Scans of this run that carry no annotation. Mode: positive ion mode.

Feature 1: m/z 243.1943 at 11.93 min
strong, above 30% of base peak: 229.1448	165.1284	211.1341 | medium, 10-30%: 175.1128	193.1235	230.1481 | weak, below 10%: 157.1021	166.1317	183.1390	226.1815	212.1375	148.1211	201.1497

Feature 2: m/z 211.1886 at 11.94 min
strong, above 30% of base peak: 157.1021	193.1234	165.1284	175.1127 | medium, 10-30%: 148.1210	201.1497	149.0970	176.9695	181.1234

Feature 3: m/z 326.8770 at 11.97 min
strong, above 30% of base peak: 247.1343	279.1607	229.1448 | medium, 10-30%: 174.9932 | weak, below 10%: 237.1498	197.0819	163.1902	211.1342	293.1401	281.1762	230.1481	265.1449	277.1812	176.9696	277.1450	249.1499	226.1816	261.1499	219.1393

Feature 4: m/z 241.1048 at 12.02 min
strong, above 30% of base peak: 181.1234	163.1127	191.1078	209.1185	173.0971	153.1283	227.1292 | medium, 10-30%: 183.1391	164.1161	192.1111	182.1268	225.1499 | weak, below 10%: 151.1127	165.1284	207.1392	193.1234	211.1341	210.1218	149.0970	155.0865	179.1441	228.1325	239.1656	174.1005	211.1704

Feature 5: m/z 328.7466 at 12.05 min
strong, above 30% of base peak: 174.9932 | medium, 10-30%: 176.9902	251.0016 | weak, below 10%: 252.9986	181.1234	277.1814	281.1763	279.1606	326.3800	247.1343	241.1449	227.1290	263.1656	175.9965

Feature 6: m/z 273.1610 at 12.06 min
strong, above 30% of base peak: 191.1078	227.1291	181.1234	209.1185	163.1127 | medium, 10-30%: 239.1655	207.1391	192.1112	228.1325	173.0971	153.1283 | weak, below 10%: 210.1218	251.0016	225.1134	176.9902	241.1448	182.1268	165.0919	174.9931	189.1285	205.1235	164.1161	161.1334	271.1896	171.1177	176.9696

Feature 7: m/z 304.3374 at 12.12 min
strong, above 30% of base peak: 209.1548	255.1606	223.1342	268.2651	237.1499	177.1284 | medium, 10-30%: 179.1441	210.1582	269.2685	256.1639 | weak, below 10%: 205.1235	159.1178	189.1649	224.1375	287.1870	238.1533	161.1334	178.1318	241.1448

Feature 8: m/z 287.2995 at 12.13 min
strong, above 30% of base peak: 177.1284	239.1656	209.1548	223.1342	159.1178	237.1499	211.1705 | medium, 10-30%: 189.1649	205.1235	269.2685	240.1689	179.1441	178.1318	161.1334	249.1864	210.1581 | weak, below 10%: 256.1640	255.1606	221.1550	224.1376	175.1492	157.0868	190.1682	241.1449	269.1763	238.1532	203.1290	207.1392	187.1128	149.1334	185.1335	160.1212	195.1392	229.1235	176.9694	212.1739

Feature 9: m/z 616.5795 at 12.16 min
strong, above 30% of base peak: 298.3485	299.3519 | medium, 10-30%: 599.4398	298.3446	298.3526	209.1548 | weak, below 10%: 600.4429	233.1761	159.1178	149.1743	176.9695	223.1341	175.1339

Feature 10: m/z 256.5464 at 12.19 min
strong, above 30% of base peak: 207.1392	179.1441	161.1334 | medium, 10-30%: 189.1285	239.1656	208.1425	237.1863	191.1806	219.1757 | weak, below 10%: 197.1548	225.1498	177.1285	180.1475	243.1605	177.1648	211.1705	201.1649	162.1368	171.1179	190.1319	223.1342	240.1688	175.1492	159.1178	185.1183	205.1234

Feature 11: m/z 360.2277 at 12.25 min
strong, above 30% of base peak: 279.1607 | medium, 10-30%: 280.1641	311.1871	153.0919	309.2442	277.2177	293.1764 | weak, below 10%: 291.1969	309.1712	329.1766	343.1923

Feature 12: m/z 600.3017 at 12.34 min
strong, above 30% of base peak: 357.3019	339.2913	565.3073 | medium, 10-30%: 298.3486	358.3053	340.2946	265.2542	566.3105	583.3176 | weak, below 10%: 189.1285	279.1582	176.9695	551.2519	283.2648

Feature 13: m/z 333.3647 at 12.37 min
strong, above 30% of base peak: 165.0556 | medium, 10-30%: 166.0590

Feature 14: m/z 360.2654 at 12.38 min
strong, above 30% of base peak: 293.1764	166.0590	333.1827	261.1500 | medium, 10-30%: 325.2028	334.1863	294.1798	311.1871	291.1971	237.2226 | weak, below 10%: 165.0556	309.2079	262.1534	222.0775	329.1978	255.2333	343.1925	279.1605	331.1556	219.2120	341.2343	329.1764	277.2179	326.2061	345.2083	283.1920	327.1612	343.2136	345.1714	176.9694	315.1972	323.2235	276.1694

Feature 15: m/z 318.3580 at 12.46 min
strong, above 30% of base peak: 223.1706	191.1442 | medium, 10-30%: 269.1763	224.1740	251.1657	193.1599	237.1499	173.1335	304.2137 | weak, below 10%: 299.1871	219.1393	301.2027	175.1492	192.1475	225.1862	270.1796	223.1342	302.2061

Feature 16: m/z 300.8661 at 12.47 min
strong, above 30% of base peak: 191.1442	173.1335	223.1706	237.1499	249.1500 | medium, 10-30%: 193.1598	269.1763	298.3485	253.1813	175.1492	219.1393	299.3519	192.1475	251.1657	224.1739	281.1764	299.1870	174.1369 | weak, below 10%: 263.2021	238.1533	153.0919	201.1286	250.1533	270.1797	194.1632	179.1077	209.1548	255.1606	221.1549	149.1333	167.1076	163.1491	225.1863	176.1525	165.0919	254.1847

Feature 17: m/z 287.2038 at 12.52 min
strong, above 30% of base peak: 285.2053 | medium, 10-30%: 221.1549	253.1813 | weak, below 10%: 225.1862	239.1656	257.1762

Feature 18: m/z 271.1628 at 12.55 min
strong, above 30% of base peak: 221.1549 | medium, 10-30%: 239.1656	175.1492	203.1443	222.1583	193.1599 | weak, below 10%: 257.1762	185.1336	253.1813	240.1690	176.1525	165.0920

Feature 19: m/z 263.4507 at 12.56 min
strong, above 30% of base peak: 221.1549 | medium, 10-30%: 175.1492	151.0974 | weak, below 10%: 185.1336	233.1549	240.1690	176.9695

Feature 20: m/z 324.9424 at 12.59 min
strong, above 30% of base peak: 323.1847 | medium, 10-30%: 195.1391 | weak, below 10%: 279.1971	293.1765	223.1342	307.1923	265.1813	291.1971	275.1659	277.1814	167.0712	176.9695	259.1706

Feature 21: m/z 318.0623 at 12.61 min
strong, above 30% of base peak: 255.1605	269.1763	237.1499 | medium, 10-30%: 256.1639 | weak, below 10%: 270.1797	238.1532	267.1970	249.1864	219.1393	235.1707	203.1806

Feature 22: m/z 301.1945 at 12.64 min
strong, above 30% of base peak: 255.1606	237.1499	253.1813 | medium, 10-30%: 259.1920	256.1640	219.1393	235.1707	167.1440	299.3519 | weak, below 10%: 201.1286	286.2030	238.1533	267.1970	269.1763	173.1335	270.1797	254.1846	253.1425	191.1442	281.1764	225.1863	209.1548	271.1920	299.2235	231.1605

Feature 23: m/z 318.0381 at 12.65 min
strong, above 30% of base peak: 255.1606	269.1763	237.1499 | medium, 10-30%: 253.1813	256.1640	267.1970	235.1706 | weak, below 10%: 270.1797	203.1806	238.1533	167.1441	173.1335	191.1443	286.2029	201.1285	176.9695	209.1548	267.1605	307.1897	249.1866	259.1920	157.1232	225.1861	301.1818	243.1393

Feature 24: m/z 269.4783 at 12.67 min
strong, above 30% of base peak: 195.1391 | medium, 10-30%: 196.1425	193.1598 | weak, below 10%: 237.1499	221.1549	175.1492	191.1441	167.1440	195.1027	149.1334

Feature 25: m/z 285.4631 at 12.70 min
strong, above 30% of base peak: 269.1763	235.1706	253.1813	195.1391 | medium, 10-30%: 175.1491	196.1425	221.1548	195.1028	270.1796	193.1598	225.1862	236.1740	267.1970	237.1499	217.1600	254.2129	189.1649	193.1234 | weak, below 10%: 207.1756	254.1846	175.0165	175.1128	195.1754	251.1656	177.1648	283.1896	176.9694	151.1126	159.1177	219.1393	223.1341	223.1706	255.1607	239.1655	257.1759	205.1235

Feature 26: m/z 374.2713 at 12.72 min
strong, above 30% of base peak: 307.1922	275.1658	339.2185 | medium, 10-30%: 308.1956	269.1764	325.2029 | weak, below 10%: 363.2165	255.1242	276.1692	309.2078	340.2220	293.1765	335.1874	305.2130	343.2134	223.0978	271.1918	231.1605	323.2236	295.1920	355.2502	283.1922

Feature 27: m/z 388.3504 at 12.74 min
strong, above 30% of base peak: 307.1921	321.2079	339.2186	289.1815 | medium, 10-30%: 353.2344	308.1954	322.2112 | weak, below 10%: 340.2217	341.1978	293.2129	373.2028	290.1850	357.1714	176.9696	319.2285	371.2236	371.2450	371.1874

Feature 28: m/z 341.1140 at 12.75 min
strong, above 30% of base peak: 325.2028	275.1658	293.1764	279.1971 | medium, 10-30%: 339.1797	149.0970	326.2062	311.1871	294.1798	257.1551	276.1691	247.1707	229.1600	280.2004 | weak, below 10%: 293.2128	289.1814	307.1923	275.2021	297.2078	308.1955	291.1971	207.1392	279.2335	219.1028	191.1078	339.2151	263.2022	325.2395	215.1443	322.2113	291.1608	247.2072	176.9695

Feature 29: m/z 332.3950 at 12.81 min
strong, above 30% of base peak: 237.1863	205.1599 | medium, 10-30%: 283.1921	318.2295	238.1897	207.1756	187.1492	251.1657 | weak, below 10%: 189.1649	239.2020	315.2185	265.1814	206.1633	269.1764	284.1954	316.2219	233.1550	302.2062

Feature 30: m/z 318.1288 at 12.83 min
strong, above 30% of base peak: 255.1605	269.1763	237.1499 | medium, 10-30%: 256.1639 | weak, below 10%: 270.1797	267.1970	238.1533	207.1756	251.1657

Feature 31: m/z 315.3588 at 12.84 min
strong, above 30% of base peak: 255.1606	205.1599	237.1499	237.1863	187.1492	269.1763	251.1656 | medium, 10-30%: 189.1649	267.1970	207.1756	256.1640	233.1550	206.1632	188.1526 | weak, below 10%: 238.1896	223.1705	252.1690	283.1920	215.1443	265.1814	203.1290	159.1178	190.1683	249.1864	277.2178	209.1548	197.1336	268.2004	161.1334	163.1491

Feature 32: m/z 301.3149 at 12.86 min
strong, above 30% of base peak: 255.1606	237.1498 | medium, 10-30%: 205.1600	267.1971	299.3519	235.1706 | weak, below 10%: 253.1813	209.1548	219.1393	233.1550	238.1897	249.1864	181.1598	173.1334	207.1755	189.1649	159.1178	268.2005	256.1641	223.1704	251.2019	251.1656	239.2020	238.1532	191.1443	201.1286	299.2210	188.1526	176.9695	215.1445	183.1180	243.1393	215.1807

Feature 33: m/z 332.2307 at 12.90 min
strong, above 30% of base peak: 237.1863	283.1921	251.1656 | medium, 10-30%: 229.1812	207.1756	205.1599	281.2128	323.1872	269.1764	189.1649	231.1605	197.1548	215.1291	217.1964	238.1897	187.1492	315.2184	284.1954	235.2070	325.2031	239.2020	217.1447 | weak, below 10%: 265.1813	233.1550	301.1816	263.2021	239.1657	185.1183

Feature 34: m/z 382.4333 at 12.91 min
strong, above 30% of base peak: 173.1546	365.2918 | medium, 10-30%: 337.2005	315.2185	231.1968	175.1339	366.2952	283.1921	174.1580	335.1872	333.1717 | weak, below 10%: 321.2081	347.2599	367.2137	303.1973	331.1922	365.1978	205.1599	363.2185	365.2343	176.9694	319.2647	333.2080	349.2036	345.2082	365.2710	233.1761

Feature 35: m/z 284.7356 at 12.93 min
strong, above 30% of base peak: 235.1707 | medium, 10-30%: 233.1550	205.1599	189.1649	253.1813	236.1740	283.1921	217.1599 | weak, below 10%: 195.1027	207.1756	191.1441	251.1656	187.1492	173.1335	267.1970	247.1707	209.1548	265.1814	163.1491	271.1919	199.1493	215.1443	223.1705	254.2130	177.0920	181.0870	191.1078	149.0970	157.0505	206.1632

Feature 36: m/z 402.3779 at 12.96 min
strong, above 30% of base peak: 335.2236	353.2343	321.2079	367.2500 | medium, 10-30%: 303.1973	387.2740	253.1814	336.2269	275.2021	354.2377	387.2188	355.2134 | weak, below 10%: 322.2113	236.1740	323.1872	368.2533	191.1442	369.2081	307.2285	400.3133	317.2131	337.2393	251.1657	385.2603	185.0819	385.2400	207.1392	355.1924	255.1604	351.2186	369.2660	383.2238	285.1865	176.9694	385.2031

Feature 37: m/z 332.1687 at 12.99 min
strong, above 30% of base peak: 269.1763	283.1921	251.1656 | medium, 10-30%: 270.1797 | weak, below 10%: 284.1954	252.1690	327.2550	281.2128	330.2810

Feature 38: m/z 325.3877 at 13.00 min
strong, above 30% of base peak: 237.1135 | medium, 10-30%: 269.1399	293.1765	209.1185	238.1169 | weak, below 10%: 294.1799	251.1657	270.1433

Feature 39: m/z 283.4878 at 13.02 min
strong, above 30% of base peak: 209.1185	233.1550	205.1599	251.1657	181.0870	187.1492	235.1707	209.1548	173.1335	191.1442	189.1649 | medium, 10-30%: 163.1491	223.1705	157.0505	269.1763	265.1814	207.1392	247.1707	181.1598	215.1443	270.1433	207.1756	191.1078	167.0713	165.1647	249.1864	206.1632	251.1293	179.1441	234.1583	177.1648	217.1600	253.1813	177.0920	161.1334	271.1919

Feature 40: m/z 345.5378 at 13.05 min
strong, above 30% of base peak: 251.2020	297.2077	328.2655	283.1921	267.1970	299.1870	251.1656	249.1864	183.1390	277.2178	265.1813	279.1971 | medium, 10-30%: 281.1764	187.1492	215.1443	309.2440	155.1076	279.2333	343.1891	239.1657	191.1442	267.1606	329.2684	298.2110	247.1706	171.1390	193.1234	225.1499	313.1815	317.1975	219.1756	329.2130	327.1971	343.2479	207.1391	176.9694

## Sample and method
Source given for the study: environmental samples
Study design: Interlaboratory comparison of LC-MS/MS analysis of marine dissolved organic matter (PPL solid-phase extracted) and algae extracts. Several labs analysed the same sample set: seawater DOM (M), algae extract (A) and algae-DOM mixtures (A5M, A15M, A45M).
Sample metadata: material: marine dissolved organic matter, PPL extract; method: laboratory 23; extract: PPL solid-phase extraction
Title: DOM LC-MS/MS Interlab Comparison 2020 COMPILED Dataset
